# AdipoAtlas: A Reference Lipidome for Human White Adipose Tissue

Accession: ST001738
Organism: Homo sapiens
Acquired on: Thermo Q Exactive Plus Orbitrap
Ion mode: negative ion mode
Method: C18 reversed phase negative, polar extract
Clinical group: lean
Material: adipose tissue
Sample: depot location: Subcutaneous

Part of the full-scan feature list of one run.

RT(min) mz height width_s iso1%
17.19 1001.566 5.0e4 20 -
17.22 592.531 7.6e4 12 42
17.24 878.553 2.8e5 15 -
17.24 947.544 5.0e4 12 -
17.25 904.569 7.9e4 14 52
17.27 178.978 2.4e5 37 -
17.27 946.540 8.5e4 13 -
17.27 784.550 7.7e4 16 -
17.27 710.555 5.1e4 10 24
17.27 841.579 5.0e4 11 -
17.27 226.966 1.4e5 11 -
17.29 139.007 1.9e5 66 4
17.31 862.597 5.0e4 14 56
17.32 709.552 1.2e5 10 -
17.32 146.961 1.0e5 46 -
17.32 160.976 6.8e4 24 -
17.32 838.560 5.3e4 11 55
17.32 653.480 4.6e4 16 -
17.33 840.576 9.0e4 14 -
17.37 926.475 5.3e4 11 -
17.39 115.921 1.6e5 31 -
17.39 816.555 4.1e4 10 46
17.40 838.597 8.6e5 13 49
17.40 790.500 5.2e5 10 48
17.40 816.516 2.6e5 11 47
17.40 184.007 1.9e5 9 8
17.40 672.498 1.5e5 11 45
17.40 858.488 1.2e5 11 58
17.40 690.508 9.1e4 13 36
17.40 884.503 7.2e4 13 57
17.40 263.877 5.4e4 30 -
17.40 801.565 5.0e4 11 -
17.40 852.470 4.6e4 8 42
17.41 775.549 1.0e5 12 23
17.41 906.584 9.2e4 15 -
17.44 762.566 8.1e4 21 56
17.44 751.537 6.0e4 11 -
17.44 679.496 4.1e4 11 39
17.46 115.921 1.6e5 10 -
17.46 108.935 1.3e5 2 -
17.46 572.481 4.2e5 12 38
17.46 584.517 4.0e5 11 16
17.46 650.498 1.2e5 12 35
17.46 774.544 1.1e5 13 -
17.46 160.976 6.1e4 9 -
17.46 575.482 5.5e4 12 -
17.46 614.536 4.8e4 8 -
17.46 907.586 4.5e4 16 -
17.46 949.559 4.0e4 16 -
17.47 536.503 6.5e4 11 44
17.50 816.576 2.2e5 18 -
17.50 108.935 1.3e5 2 -
17.50 600.504 4.1e4 12 -
17.51 854.553 4.7e5 16 50
17.51 880.569 1.9e5 17 59
17.51 574.478 1.4e5 11 -
17.51 184.007 1.4e5 4 -
17.51 789.573 8.9e4 14 -
17.51 608.507 7.9e4 10 41
17.51 948.556 6.8e4 17 -
17.51 990.527 6.1e4 15 48
17.51 864.612 4.2e4 14 -
17.52 922.540 1.4e5 16 54
17.52 626.537 4.3e4 11 -
17.52 160.976 5.9e4 7 -
17.54 599.500 1.1e5 12 -
17.54 817.580 1.1e5 18 -
17.54 135.011 5.6e4 90 -
17.55 226.966 1.7e5 4 -
17.55 108.935 1.7e5 13 -
17.55 294.953 6.8e4 16 -
17.57 129.976 4.6e4 29 -
17.58 158.975 1.9e5 49 -
17.59 248.960 3.7e5 30 -
17.59 362.941 5.6e4 13 -
17.59 226.966 1.5e5 7 17
17.59 446.906 6.5e4 11 -
17.60 242.943 3.2e5 31 -
17.60 180.973 1.9e5 34 -
17.60 834.488 7.9e4 9 -
17.60 306.919 4.1e4 11 -
17.61 766.500 2.5e5 10 45
17.61 792.517 1.2e5 9 49
17.61 726.535 1.1e5 9 -
17.61 102.957 6.5e4 16 -
17.61 778.539 5.4e4 11 57
17.61 164.927 5.3e4 17 -
17.61 254.917 4.3e4 12 -
17.62 724.529 9.2e5 10 -
17.62 134.865 9.0e5 5 -
17.62 316.948 2.5e5 16 7
17.62 310.931 1.6e5 29 7
17.62 384.935 9.2e4 13 -
17.62 726.498 6.0e4 7 -
17.62 452.923 5.3e4 9 -
17.62 592.511 4.7e4 9 -
17.62 860.504 4.2e4 9 -
17.63 378.918 1.3e5 13 9
17.63 186.929 5.1e4 29 -
17.64 238.932 4.2e4 11 -
17.65 699.516 9.2e5 10 26
17.65 134.865 8.9e5 20 -
17.65 725.532 4.3e5 10 -
17.65 629.511 2.2e5 7 39
17.65 882.584 8.4e4 6 48
17.65 824.581 8.1e4 13 -
17.65 165.041 5.1e4 7 -
17.65 304.914 4.6e4 33 -
17.65 835.492 4.1e4 8 -
17.65 134.866 5.1e5 12 -
17.65 638.517 1.1e5 6 -
17.65 160.976 8.6e4 5 -
17.65 743.543 7.0e4 13 -
17.67 680.508 3.8e5 8 41
17.67 656.547 1.1e5 8 -
17.67 604.499 6.0e4 7 -
17.67 313.078 4.5e4 9 -
17.68 814.598 6.0e5 8 50
17.68 878.591 4.6e5 9 54
17.68 608.526 1.7e5 8 39
17.68 239.060 1.0e5 10 -
17.68 856.568 8.4e4 6 44
17.68 946.579 5.6e4 8 -
17.68 639.521 4.7e4 7 -
17.68 1266.035 4.6e4 7 91
17.68 911.572 4.4e4 6 61
17.69 788.582 7.8e5 9 48
17.69 792.555 4.0e5 11 53
17.69 184.007 1.8e5 16 -
17.69 843.584 1.7e5 9 42
17.69 742.539 1.5e5 12 -
17.69 914.535 4.4e4 7 -
17.69 766.539 4.3e4 9 53
17.69 1008.538 4.1e4 5 47
17.70 657.551 5.2e4 7 -
17.74 847.551 1.0e5 22 -
17.74 804.615 5.0e4 4 -
17.75 115.921 8.4e4 2 -
17.75 737.532 5.6e4 14 -
17.76 715.573 4.9e4 8 -
17.78 100.905 1.5e5 6 -
17.78 827.628 4.5e4 13 -
17.78 139.897 4.4e4 19 -
17.79 745.558 5.0e4 8 -
17.80 108.935 1.4e5 6 -
17.83 174.956 1.1e6 4 -
17.83 736.529 1.1e5 14 -
17.83 804.616 9.8e4 10 49
17.84 201.146 5.1e4 16 -
17.84 709.526 4.6e4 10 -
17.84 770.560 4.1e4 4 40
17.84 108.935 1.3e5 4 -
17.84 790.540 5.5e4 11 54
17.85 134.865 4.6e5 3 -
17.86 805.540 5.0e4 13 -
17.87 744.553 9.7e4 9 -
17.88 794.547 1.0e5 22 50
17.88 934.534 6.8e4 24 59
17.89 872.563 9.6e5 24 48
17.89 807.585 4.7e5 16 21
17.89 846.547 2.2e5 23 -
17.89 184.007 1.8e5 5 -
17.89 822.566 1.4e5 11 -
17.89 769.558 7.7e4 14 -
17.89 744.544 6.7e4 5 -
17.89 581.526 5.5e4 7 -
17.89 772.550 5.1e4 12 -
17.94 112.985 1.1e6 11 -
17.94 823.569 5.3e4 11 -
17.94 726.535 4.9e4 14 -
17.96 112.986 1.1e6 3 -
17.96 108.935 1.4e5 5 -
17.97 132.868 8.7e5 12 -
17.98 801.613 3.2e5 18 50
17.98 725.532 1.9e5 13 -
17.98 768.555 1.5e5 15 -
17.98 744.555 5.4e4 7 -
17.99 584.526 4.2e5 9 39
17.99 718.529 6.2e4 10 -
17.99 775.550 5.6e4 12 38
18.00 108.935 1.2e5 3 -
18.01 226.966 5.4e4 5 -
18.02 716.523 6.4e5 12 42
18.02 742.539 4.9e5 12 45
18.02 712.529 7.7e4 10 39
18.02 772.594 4.7e4 11 -
18.02 840.613 4.7e4 17 -
18.02 1008.538 4.2e4 13 55
18.03 922.579 3.2e5 13 51
18.03 880.607 2.2e5 24 55
18.03 940.550 1.5e5 28 54
18.03 990.566 7.3e4 11 67
18.05 737.532 6.2e4 10 -
18.05 858.614 4.8e4 13 27
18.06 784.511 4.8e4 11 52
18.10 857.611 1.6e5 15 -
18.10 736.529 1.4e5 11 -
18.10 184.007 1.7e5 13 -
18.10 115.021 7.6e4 31 -
18.12 115.921 1.2e5 32 -
18.13 134.866 4.8e5 32 -
18.13 834.527 1.3e5 9 50
18.13 628.552 1.1e5 10 39
18.13 226.966 9.1e4 9 -
18.13 788.544 7.0e4 13 58
18.13 800.581 6.9e4 12 -
18.13 839.600 6.4e4 13 -
18.17 798.566 4.8e4 13 -
18.19 833.601 2.1e5 18 -
18.21 770.569 4.0e4 8 -
18.22 898.579 9.0e5 19 52
18.22 184.007 1.4e5 6 -
18.22 226.966 1.1e5 4 -
18.22 820.563 1.0e5 20 52
18.22 960.549 6.7e4 18 -
18.22 160.976 6.3e4 21 -
18.22 888.551 5.9e4 19 -
18.22 133.012 4.5e4 37 -
18.22 834.604 4.2e4 18 -
18.24 900.585 1.4e5 20 -
18.24 792.576 1.0e5 18 49
18.24 596.526 4.7e4 13 -
18.25 178.978 2.1e5 96 -
18.26 226.966 1.2e5 2 -
18.29 1028.537 4.2e4 19 -
18.29 226.966 1.5e5 2 -
18.29 776.561 8.9e4 12 54
18.31 750.544 5.4e5 11 50
18.31 966.566 2.7e5 20 54
18.31 712.529 7.0e4 11 41
18.32 742.539 6.6e5 11 43
18.32 1034.554 9.5e4 19 59
18.32 818.532 7.9e4 9 -
18.32 160.976 7.1e4 5 -
18.32 961.553 4.1e4 17 -
18.35 172.958 6.8e4 8 -
18.35 777.613 2.7e5 14 45
18.36 810.527 9.5e4 10 49
18.36 845.599 4.2e4 11 56
18.39 568.531 2.6e5 10 -
18.39 774.544 2.5e5 11 56
18.39 629.480 7.7e4 10 42
18.39 1102.541 4.3e4 14 -
18.42 160.976 8.4e4 3 -
18.43 569.534 9.7e4 11 18
18.43 882.623 4.9e4 18 -
18.46 620.562 9.4e4 12 39
18.46 614.519 4.1e4 9 -
18.47 655.496 2.3e5 12 39
18.47 654.500 7.0e4 11 -
18.48 239.060 9.7e4 10 -
18.48 313.078 5.6e4 9 -
18.49 584.518 5.9e4 11 -
18.53 594.547 9.0e5 11 40
18.53 856.569 3.3e5 15 -
18.53 924.595 1.8e5 15 54
18.53 789.611 1.5e5 15 53
18.53 924.557 1.3e5 13 -
18.53 816.604 6.9e4 11 -
18.53 992.543 5.4e4 12 47
18.53 858.575 4.3e4 12 -
18.54 160.976 8.7e4 9 -
18.54 764.572 8.4e4 12 -
18.54 992.582 6.2e4 15 -
18.54 880.607 4.7e4 17 -
18.57 830.553 1.0e5 18 54
18.58 856.607 1.2e6 17 53
18.58 762.565 7.5e5 16 46
18.58 818.592 2.4e5 18 49
18.58 857.573 1.6e5 16 -
18.58 906.584 9.6e4 11 43
18.58 925.560 5.7e4 13 -
18.58 898.541 4.1e4 9 55
18.59 838.597 4.9e5 14 51
18.59 1261.815 5.3e4 9 76
18.59 864.612 4.5e4 24 65
18.63 702.535 1.5e5 12 21
18.63 768.555 1.5e5 12 -
18.63 836.503 7.0e4 13 -
18.66 728.550 6.6e4 13 21
18.67 769.558 6.4e4 12 -
18.68 134.865 1.0e6 47 -
18.68 158.975 3.5e5 44 -
18.68 116.921 4.0e4 30 -
18.70 701.532 6.8e5 12 -
18.71 768.516 2.0e5 12 51
18.71 681.511 1.8e5 14 46
18.71 707.527 1.0e5 12 52
18.72 818.532 5.8e5 11 51
18.72 777.564 1.4e5 12 35
18.72 817.617 1.2e5 17 -
18.72 887.523 9.3e4 11 30
18.72 954.506 9.1e4 11 -
18.72 674.513 6.2e4 12 41
18.72 680.515 5.0e4 14 -
18.72 159.975 4.4e4 35 -
18.72 880.502 4.2e4 10 49
18.74 776.560 2.9e5 12 -
18.74 816.612 2.3e5 15 -
18.74 886.519 1.9e5 11 -
18.74 844.547 4.6e4 13 43
18.74 884.600 4.3e4 17 -
18.76 792.604 8.6e4 20 24
18.79 1235.799 9.8e4 11 84
18.84 790.597 7.3e5 19 43
18.84 859.588 6.0e4 17 30
18.85 765.585 1.2e5 20 27
18.85 842.619 4.2e4 12 -
18.86 134.865 1.1e6 17 -
18.86 160.976 1.1e5 26 -
18.87 814.597 8.1e5 19 49
18.87 610.542 4.6e5 10 41
18.87 840.613 3.0e5 19 48
18.87 882.623 1.6e5 15 49
18.87 882.585 1.4e5 18 52
18.87 858.584 1.2e5 16 -
18.87 600.513 8.7e4 8 33
18.87 926.572 5.4e4 15 47
18.87 908.600 5.1e4 18 52
18.87 832.569 4.7e4 18 -
18.88 226.966 3.1e5 53 -
18.88 764.582 2.6e5 20 -
18.88 294.953 1.5e5 27 12
18.88 446.906 1.3e5 21 11
18.88 770.571 1.1e5 18 42
18.88 844.607 4.9e4 15 -
18.88 440.889 4.2e4 18 -
18.90 306.919 1.0e5 18 -
18.91 378.918 2.6e5 23 -
18.91 795.535 1.3e5 13 28
18.91 862.519 1.0e5 12 -
18.91 950.572 6.5e4 17 -
18.91 582.881 4.7e4 18 -
18.91 249.964 4.1e4 24 -
18.92 452.923 1.7e5 18 -
18.92 520.910 8.2e4 18 -
18.92 104.954 6.2e4 22 -
18.92 930.507 5.2e4 11 -
18.93 316.948 5.8e5 23 6
18.93 322.904 4.6e4 20 -
18.93 588.898 4.0e4 16 -
18.94 310.931 2.7e5 47 7
18.95 102.957 1.5e5 24 -
18.95 863.523 4.7e4 12 -
18.96 794.532 2.4e5 12 -
18.96 362.941 1.5e5 22 -
18.96 374.906 5.0e4 18 -
18.97 238.932 1.0e5 19 -
18.97 254.917 6.9e4 21 -
18.98 728.551 1.4e5 12 -
18.99 514.893 8.3e4 19 -
19.00 384.935 2.5e5 21 -
19.00 186.929 7.9e4 26 -
19.01 636.557 2.2e5 10 42
19.01 184.007 1.7e5 54 -
19.01 924.651 1.3e5 13 -
19.01 794.570 8.6e4 10 54
19.01 620.562 8.3e4 10 -
19.01 640.552 5.9e4 9 -
19.01 992.638 5.1e4 8 -
19.01 688.589 4.4e4 18 50
19.04 737.558 1.0e5 10 46
19.04 991.634 9.6e4 8 -
19.04 711.542 4.8e4 9 -
19.04 800.581 4.4e4 8 -
19.05 923.647 2.3e5 12 -
19.05 1059.622 4.6e4 8 -
19.06 722.513 1.3e5 11 -
19.06 748.529 8.1e4 11 38
19.06 926.610 4.9e4 13 55
19.08 858.668 4.3e4 13 -
19.08 966.696 4.2e4 11 69
19.09 858.623 2.7e5 34 54
19.10 940.680 7.8e4 10 -
19.12 940.606 6.4e4 22 -
19.12 723.517 5.7e4 11 -
19.12 941.683 5.2e4 10 -
19.13 1007.590 4.7e4 24 -
19.14 135.011 7.2e4 52 -
19.16 608.562 5.8e4 10 -
19.16 860.629 4.2e4 16 -
19.18 134.865 7.7e5 5 -
19.18 806.592 6.9e5 19 -
19.18 900.595 6.0e5 21 -
19.18 871.616 4.1e5 18 50
19.18 939.603 1.3e5 21 -
19.18 808.599 9.4e4 19 -
19.18 743.604 6.7e4 8 -
19.18 793.600 5.8e4 13 40
19.18 776.560 4.5e4 10 -
19.21 752.560 2.9e5 13 46
19.21 835.617 1.1e5 18 -
19.21 822.579 6.9e4 20 48
19.21 875.582 4.7e4 24 -
19.21 802.597 4.5e4 29 -
19.22 807.595 3.1e5 17 -
19.22 239.060 7.5e4 9 -
19.23 962.565 4.1e4 15 -
19.25 134.865 7.2e5 8 -
19.25 313.078 7.7e4 8 15
